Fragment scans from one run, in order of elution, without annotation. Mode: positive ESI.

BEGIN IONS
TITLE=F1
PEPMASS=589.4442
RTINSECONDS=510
215.0877 23
252.8732 24
337.1560 27
383.2822 69
384.2987 31
463.3031 36
586.5312 36
587.4605 25
587.5564 23
589.4473 999
END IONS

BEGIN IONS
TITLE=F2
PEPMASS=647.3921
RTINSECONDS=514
149.1253 72
181.1615 64
216.9330 90
296.3337 98
379.1932 66
614.5600 91
644.5121 70
645.4035 137
645.4628 74
647.3947 999
END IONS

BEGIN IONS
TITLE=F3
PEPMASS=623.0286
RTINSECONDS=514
331.9459 134
393.9644 286
413.9699 171
455.9909 184
475.9958 203
477.9897 478
540.0081 999
541.0090 153
558.0146 426
623.0341 720
END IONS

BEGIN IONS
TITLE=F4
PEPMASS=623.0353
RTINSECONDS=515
393.9732 312
415.9588 185
455.9897 388
475.9893 192
477.9917 430
539.9407 173
540.0081 899
541.0120 216
558.0146 339
623.0370 999
END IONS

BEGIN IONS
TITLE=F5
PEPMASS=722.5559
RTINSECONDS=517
184.0722 109
185.0777 23
200.9523 18
226.9509 23
242.9359 11
244.9785 21
383.2884 11
394.2569 14
719.5128 12
722.5510 999
END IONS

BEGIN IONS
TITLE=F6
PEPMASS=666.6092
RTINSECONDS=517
158.9696 56
200.9549 57
307.3007 41
308.3064 322
309.3110 52
313.2771 46
336.3359 999
337.3414 237
666.6107 732
END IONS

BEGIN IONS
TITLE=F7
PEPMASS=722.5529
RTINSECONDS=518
135.0049 8
184.0738 54
200.9469 10
216.8933 5
220.1689 5
542.4838 9
543.4822 6
704.5432 7
722.5511 999
END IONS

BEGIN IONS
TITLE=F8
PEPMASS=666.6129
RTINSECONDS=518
200.9506 67
308.3049 260
309.3000 59
336.3367 999
337.2945 40
337.3378 196
666.6094 588
END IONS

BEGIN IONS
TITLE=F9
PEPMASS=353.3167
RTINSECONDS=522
95.0851 343
97.1013 352
107.0870 999
148.1203 357
149.1249 376
173.1224 348
188.1543 478
201.1692 420
213.1622 357
216.9201 497
END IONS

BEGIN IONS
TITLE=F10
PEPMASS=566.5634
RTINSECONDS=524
158.9643 183
200.9545 37
226.9498 497
244.8418 45
284.2855 40
312.2964 45
563.5360 52
564.5114 126
564.5585 262
566.5707 999
END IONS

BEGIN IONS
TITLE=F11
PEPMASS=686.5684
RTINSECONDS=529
171.1147 155
184.0733 690
200.9468 191
226.9402 188
244.9844 141
668.5452 250
683.4573 150
684.4292 145
684.5519 171
686.5693 999
END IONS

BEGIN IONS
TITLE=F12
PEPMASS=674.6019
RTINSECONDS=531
181.1576 361
184.0758 377
200.9524 575
273.2279 137
278.2490 213
290.2487 999
291.2490 233
308.2539 374
347.1992 149
638.5874 175
END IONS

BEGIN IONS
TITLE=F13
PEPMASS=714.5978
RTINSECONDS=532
174.9538 22
184.0734 20
185.0821 13
200.9395 18
264.2749 48
270.9751 13
577.2758 17
696.6074 28
712.5786 75
714.5988 999
END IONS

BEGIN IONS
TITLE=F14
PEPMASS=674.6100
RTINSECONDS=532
181.1592 302
184.0728 230
200.9520 699
278.2392 130
290.2447 999
291.2545 149
308.2585 273
336.9231 121
347.1918 141
351.2359 114
END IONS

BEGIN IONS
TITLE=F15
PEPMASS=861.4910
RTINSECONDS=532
184.0730 831
185.0788 84
216.9229 42
218.9207 41
226.9515 66
857.5193 50
858.5154 48
859.4990 62
859.6777 49
861.4850 999
END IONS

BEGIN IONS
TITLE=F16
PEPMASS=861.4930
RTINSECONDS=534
125.0000 56
135.0075 59
184.0745 999
185.0712 58
185.0846 66
226.9582 113
469.3589 54
857.6672 54
858.7343 98
861.4971 954
END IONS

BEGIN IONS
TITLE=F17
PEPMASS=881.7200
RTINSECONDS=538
305.2161 132
319.2229 430
437.1920 103
625.5149 81
695.5808 104
696.5748 310
697.5737 245
698.5880 87
879.6109 99
881.7308 999
END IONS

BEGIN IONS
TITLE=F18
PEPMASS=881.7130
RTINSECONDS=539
200.9537 97
226.9490 159
319.2227 210
320.2243 103
599.4573 100
696.5829 251
697.5891 171
879.6656 125
879.7042 92
881.7237 999
END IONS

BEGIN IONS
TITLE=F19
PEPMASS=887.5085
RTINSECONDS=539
142.9364 31
226.9535 69
547.2980 29
883.6600 46
883.7236 68
884.7407 87
885.4907 76
885.6747 28
885.7369 38
887.5087 999
END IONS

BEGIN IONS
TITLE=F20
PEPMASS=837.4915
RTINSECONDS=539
184.0753 124
226.9460 268
300.0691 90
362.9219 108
755.5697 90
759.5193 108
759.5646 109
835.5555 97
835.6580 95
837.4998 999
END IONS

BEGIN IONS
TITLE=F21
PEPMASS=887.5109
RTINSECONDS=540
142.9432 27
184.0741 24
226.9592 17
767.5100 16
883.7255 25
884.7420 44
885.4877 12
885.7076 27
885.7451 25
887.5105 999
END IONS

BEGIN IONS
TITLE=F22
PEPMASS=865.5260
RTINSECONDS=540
749.5565 55
767.5559 254
768.5671 118
769.5654 51
785.5699 999
786.5738 525
787.5789 139
788.5893 53
796.4929 50
862.4791 50
END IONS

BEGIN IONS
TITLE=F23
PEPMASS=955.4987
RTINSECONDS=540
887.5119 999
888.5106 565
889.5272 213
890.5184 86
952.7076 41
953.7473 51
953.7878 77
END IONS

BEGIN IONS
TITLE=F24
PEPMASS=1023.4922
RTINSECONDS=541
200.9519 53
226.9528 82
887.3578 66
887.5071 999
888.3582 82
888.5209 722
889.4500 89
889.5230 224
890.5133 92
1023.4893 84
END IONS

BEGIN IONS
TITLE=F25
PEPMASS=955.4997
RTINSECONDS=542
887.4102 165
887.5089 999
888.4113 83
888.5172 472
889.5161 127
951.7382 64
952.7617 43
953.7734 100
END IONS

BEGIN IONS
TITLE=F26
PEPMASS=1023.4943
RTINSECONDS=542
200.9588 82
216.9241 56
226.9528 138
887.3268 75
887.5120 999
888.4507 231
888.5125 438
889.4296 58
889.5077 189
891.5156 69
END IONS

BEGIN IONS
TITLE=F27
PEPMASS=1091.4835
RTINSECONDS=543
158.9672 116
216.9192 135
226.9535 137
270.9896 98
887.5093 999
888.5264 514
889.5219 309
956.4969 100
1023.4821 94
1024.5046 90
END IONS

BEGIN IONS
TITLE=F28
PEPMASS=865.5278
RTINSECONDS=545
226.9539 195
749.5392 152
767.5433 223
785.4680 131
785.5639 999
786.5660 497
787.5693 245
796.4802 134
863.5085 849
865.5160 228
END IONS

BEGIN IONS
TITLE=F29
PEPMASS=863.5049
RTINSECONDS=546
184.0690 85
226.9559 63
767.5616 75
785.5673 540
786.5782 142
787.5860 50
860.6983 43
861.5122 43
861.6010 44
863.5068 999
END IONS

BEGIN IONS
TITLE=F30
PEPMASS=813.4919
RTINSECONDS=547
142.9420 44
164.9206 43
184.0739 192
200.9587 92
226.9525 44
336.9259 61
735.5578 49
811.5105 52
811.6827 41
813.4894 999
END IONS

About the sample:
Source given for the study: animalia
Acquired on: maXis
Preparation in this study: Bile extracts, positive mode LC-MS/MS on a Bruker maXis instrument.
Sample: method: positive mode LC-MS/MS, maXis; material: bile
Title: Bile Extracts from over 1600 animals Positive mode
